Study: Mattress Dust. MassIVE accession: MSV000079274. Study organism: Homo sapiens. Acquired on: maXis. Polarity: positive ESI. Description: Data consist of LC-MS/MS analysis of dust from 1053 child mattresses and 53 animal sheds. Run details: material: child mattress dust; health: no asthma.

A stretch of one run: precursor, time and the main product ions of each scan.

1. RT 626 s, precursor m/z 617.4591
BEGIN PEAKS
617.459  100
END PEAKS

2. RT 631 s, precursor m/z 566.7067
BEGIN PEAKS
133.086  70,
144.077  100,
166.093  79,
177.112  59,
188.102  26,
232.133  29,
289.159  29,
333.192  40,
377.215  50,
421.242  26
END PEAKS

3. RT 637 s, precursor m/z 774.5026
BEGIN PEAKS
133.087  7,
144.077  6,
166.091  6,
188.104  6,
333.186  6,
377.207  4,
378.213  4,
513.382  4,
774.500  100
END PEAKS

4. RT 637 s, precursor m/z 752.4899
BEGIN PEAKS
133.087  3,
144.076  5,
166.090  3,
177.111  2,
188.101  3,
333.186  2,
377.218  3,
421.242  2,
441.313  1,
465.268  1,
513.361  1,
530.373  2,
752.489  100
END PEAKS

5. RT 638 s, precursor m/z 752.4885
BEGIN PEAKS
133.088  4,
144.076  5,
166.088  4,
177.111  4,
188.105  3,
210.117  4,
221.140  2,
377.217  2,
465.257  2,
752.487  100
END PEAKS

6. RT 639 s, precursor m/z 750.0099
BEGIN PEAKS
133.086  100,
134.092  18,
144.075  47,
155.096  19,
166.091  62,
175.095  22,
177.113  28,
188.103  38,
221.140  25,
265.163  18,
314.245  20,
333.189  31,
375.197  20,
377.215  32,
485.345  17,
750.001  20
END PEAKS

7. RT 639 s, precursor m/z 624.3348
BEGIN PEAKS
135.045  91,
136.048  15,
225.089  38,
291.100  90,
292.103  12,
309.111  10,
317.152  14,
355.222  28,
356.226  12,
467.214  69,
468.221  17,
493.196  16,
494.203  11,
624.336  100
END PEAKS

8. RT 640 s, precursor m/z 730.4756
BEGIN PEAKS
117.091  2,
133.087  6,
144.077  6,
166.090  6,
177.111  4,
188.102  2,
210.115  2,
221.142  1,
265.163  1,
333.193  3,
334.185  2,
336.259  2,
375.192  1,
377.212  3,
421.236  2,
728.487  3,
730.476  100
END PEAKS

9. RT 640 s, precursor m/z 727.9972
BEGIN PEAKS
122.064  14,
124.080  15,
133.086  100,
144.076  66,
146.096  15,
166.090  59,
177.111  91,
178.120  14,
183.211  23,
188.104  44,
210.116  22,
221.140  20,
232.128  23,
254.145  26,
276.154  21,
309.196  17,
341.347  14,
377.210  17,
385.362  19,
421.240  25,
427.309  27,
457.311  15,
463.254  16,
501.339  15,
613.332  18,
719.977  16
END PEAKS

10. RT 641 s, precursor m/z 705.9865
BEGIN PEAKS
133.087  100,
134.090  17,
144.077  94,
155.100  17,
155.183  21,
166.090  84,
177.112  68,
188.103  35,
199.128  22,
210.117  16,
221.138  38,
222.145  15,
232.127  42,
254.145  17,
265.162  25,
331.178  20,
333.190  23,
341.343  14,
377.216  58,
378.216  15,
419.227  17,
421.240  26,
429.284  21,
515.361  15,
557.410  17,
569.326  16,
657.372  20
END PEAKS

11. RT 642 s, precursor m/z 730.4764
BEGIN PEAKS
133.087  8,
166.090  5,
177.114  7,
188.102  3,
210.118  3,
221.142  3,
333.190  3,
377.212  4,
728.489  4,
730.478  100
END PEAKS

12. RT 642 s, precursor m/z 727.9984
BEGIN PEAKS
133.087  76,
144.078  100,
166.086  84,
177.113  60,
333.190  50,
375.194  42,
377.212  44,
613.336  39,
686.442  45
END PEAKS
